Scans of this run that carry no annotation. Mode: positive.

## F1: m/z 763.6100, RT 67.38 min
Peak m/z | I(rel)
----- | -----
184.0593 | 100
185.0269 | 16
745.8604 | 4
747.7574 | 3
507.5623 | 2
703.6338 | 2
746.8596 | 2
311.3193 | 1
297.2671 | 1
186.1108 | 1
745.0391 | 1
479.4820 | 1

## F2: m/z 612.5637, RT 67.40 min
Peak m/z | I(rel)
----- | -----
500.2474 | 100
264.2711 | 51
556.3108 | 33
357.0712 | 26
499.2458 | 21
355.0737 | 15
444.1849 | 10
356.0747 | 9
149.0463 | 9
285.0126 | 9
221.0868 | 7
239.0966 | 6
283.2647 | 6
275.0404 | 5

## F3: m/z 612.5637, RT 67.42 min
Peak m/z | I(rel)
----- | -----
577.6244 | 100
595.5985 | 95
556.4880 | 90
313.2874 | 76
339.3219 | 72
594.7500 | 29
357.1238 | 26
355.0013 | 20
555.4475 | 11
356.1617 | 10
500.3724 | 8
283.2630 | 7
358.1350 | 6
311.2456 | 4

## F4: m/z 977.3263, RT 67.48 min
Peak m/z | I(rel)
----- | -----
958.9944 | 100
735.6941 | 75
959.9989 | 63
863.6846 | 56
898.8225 | 49
917.0098 | 49
947.7583 | 48
737.7867 | 47
693.4596 | 46
717.9376 | 37
921.6335 | 36
918.9329 | 36
605.7639 | 34
940.8954 | 33

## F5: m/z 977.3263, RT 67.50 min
Peak m/z | I(rel)
----- | -----
958.7825 | 100
960.1642 | 95
575.5145 | 58
759.8185 | 50
577.5120 | 50
631.8337 | 48
945.0043 | 47
891.7872 | 44
491.3642 | 43
947.8436 | 43
390.6885 | 38
692.8763 | 38
961.1166 | 35
912.6810 | 33

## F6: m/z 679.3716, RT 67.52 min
Peak m/z | I(rel)
----- | -----
661.6506 | 100
662.6492 | 52
660.5992 | 15
607.8271 | 12
437.4851 | 9
621.6660 | 9
605.4729 | 8
436.5365 | 8
619.6547 | 8
379.4323 | 8
595.5675 | 7
465.6596 | 7
184.0842 | 7
623.6226 | 6

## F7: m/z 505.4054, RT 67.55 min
Peak m/z | I(rel)
----- | -----
487.5044 | 100
455.4736 | 31
488.4931 | 30
369.3084 | 15
235.2500 | 13
240.2611 | 11
395.3864 | 10
474.3575 | 9
241.2402 | 9
460.4679 | 7
253.0905 | 6
447.4679 | 6
323.3849 | 6
221.1960 | 5

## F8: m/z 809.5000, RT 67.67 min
Peak m/z | I(rel)
----- | -----
435.4499 | 100
417.4584 | 63
749.5726 | 50
184.0838 | 42
750.6338 | 36
791.8422 | 31
792.5820 | 26
340.0458 | 19
537.6079 | 17
790.8311 | 14
536.7705 | 12
668.6990 | 12
553.2523 | 10
538.5273 | 10

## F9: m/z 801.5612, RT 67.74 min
Peak m/z | I(rel)
----- | -----
219.1237 | 100
783.9998 | 32
184.0175 | 24
784.6317 | 17
782.8077 | 9
728.5479 | 6
203.1323 | 6
741.8273 | 4
660.7231 | 3
765.7292 | 3
185.0914 | 3
560.4475 | 2
616.1325 | 2
755.7998 | 2

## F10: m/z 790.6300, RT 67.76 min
Peak m/z | I(rel)
----- | -----
184.0604 | 100
185.0557 | 27
186.0436 | 8
605.7020 | 8
772.9106 | 5
773.8495 | 4
491.4577 | 4
493.3923 | 3
601.6454 | 2
663.6647 | 2
771.9546 | 2
525.6131 | 2
649.7094 | 1
612.9419 | 1

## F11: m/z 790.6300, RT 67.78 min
Peak m/z | I(rel)
----- | -----
184.0188 | 100
185.0021 | 23
186.0126 | 7
605.6693 | 6
772.7689 | 4
773.7535 | 4
491.3927 | 3
601.5948 | 2
649.6595 | 2
663.6217 | 2
755.7831 | 2
493.4301 | 2
612.7036 | 1
283.3098 | 1

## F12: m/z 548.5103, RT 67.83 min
Peak m/z | I(rel)
----- | -----
475.4330 | 100
282.1934 | 57
530.5110 | 40
284.3282 | 37
531.3339 | 26
474.7291 | 14
419.4774 | 6
265.2540 | 5
498.5957 | 3
532.1063 | 3
473.7928 | 3
477.9357 | 3
418.7435 | 2
309.2773 | 2

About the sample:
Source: Mus musculus
MS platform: LTQ Orbitrap Velos
Preparation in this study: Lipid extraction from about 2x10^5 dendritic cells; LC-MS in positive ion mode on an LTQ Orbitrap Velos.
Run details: method: lipidomics, positive mode, LTQ Orbitrap Velos; treatment: mock inoculum; material: dendritic cells; time: 8 h
Study: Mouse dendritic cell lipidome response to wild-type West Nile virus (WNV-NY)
